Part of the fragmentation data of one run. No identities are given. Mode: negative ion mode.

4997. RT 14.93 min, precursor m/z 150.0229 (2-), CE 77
59.0135 4 / 71.0136 4 / 79.9572 100 / 80.9650 4 / 81.9529 5 / 93.9729 4 / 150.0229 11

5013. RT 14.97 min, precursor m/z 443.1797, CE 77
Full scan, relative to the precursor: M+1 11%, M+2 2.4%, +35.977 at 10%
71.0136 76 / 78.9589 75 / 79.9572 97 / 80.9649 87 / 85.0294 87 / 98.0247 93 / 110.0357 70 / 112.0401 68 / 112.0516 67 / 114.0559 63 / 128.0353 97 / 145.0982 67 / 150.0422 89 / 154.0620 100

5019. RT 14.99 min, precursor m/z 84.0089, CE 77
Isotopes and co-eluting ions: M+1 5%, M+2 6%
55.0184 20 / 57.0341 13 / 66.9589 100 / 68.9560 37 / 84.0089 7

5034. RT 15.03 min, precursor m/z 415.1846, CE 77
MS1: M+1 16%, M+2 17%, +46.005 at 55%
59.0134 58 / 71.0136 100 / 79.9571 81 / 80.9651 69 / 88.0403 59 / 96.0091 74 / 112.0515 62 / 113.0355 65 / 114.0559 82 / 124.0403 58 / 128.0352 87 / 131.0825 95 / 160.0404 55 / 271.1410 55

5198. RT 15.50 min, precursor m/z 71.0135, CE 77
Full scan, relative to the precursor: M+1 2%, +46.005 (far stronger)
67.8278 6 / 71.0135 100

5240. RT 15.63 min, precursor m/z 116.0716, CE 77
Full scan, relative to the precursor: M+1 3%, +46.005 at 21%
60.9927 3 / 73.0292 100 / 99.0087 9

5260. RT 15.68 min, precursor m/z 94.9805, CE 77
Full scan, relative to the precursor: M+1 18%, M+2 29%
59.9669 2 / 75.9620 3 / 76.9698 100 / 77.9694 6 / 94.9805 58

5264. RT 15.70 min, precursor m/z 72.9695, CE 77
55.0184 100

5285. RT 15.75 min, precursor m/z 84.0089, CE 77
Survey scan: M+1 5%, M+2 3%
55.0186 9 / 55.9710 7 / 66.9589 100 / 68.9559 33 / 84.0089 9

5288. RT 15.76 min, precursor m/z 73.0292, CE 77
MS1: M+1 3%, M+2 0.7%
58.1335 1 / 73.0292 100

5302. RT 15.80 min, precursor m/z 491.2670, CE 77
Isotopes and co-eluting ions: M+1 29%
71.0131 14 / 79.9572 20 / 80.9650 23 / 93.0345 9 / 113.0354 9 / 114.0562 8 / 118.0297 14 / 128.0353 10 / 132.0214 14 / 133.0291 8 / 225.0511 9 / 431.2455 12 / 449.2553 15 / 491.2672 100

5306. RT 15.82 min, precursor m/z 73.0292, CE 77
57.9929 1 / 73.0292 100

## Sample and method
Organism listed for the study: Mus musculus
Acquired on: Thermo Q Exactive Orbitrap
Study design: Germ-free NOD mice were colonized with stool microbiota from human trial participants who did or did not respond to short-chain fatty acid biotherapy. Stool metabolomes of the pups were compared between mice receiving responder and non-responder microbiota.
Sample: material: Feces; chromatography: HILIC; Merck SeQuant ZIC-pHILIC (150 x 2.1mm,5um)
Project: Human to mouse microbiota transfer model demonstrates disease-modifying effects of the short-chain fatty acid biotherapy modified microbiota
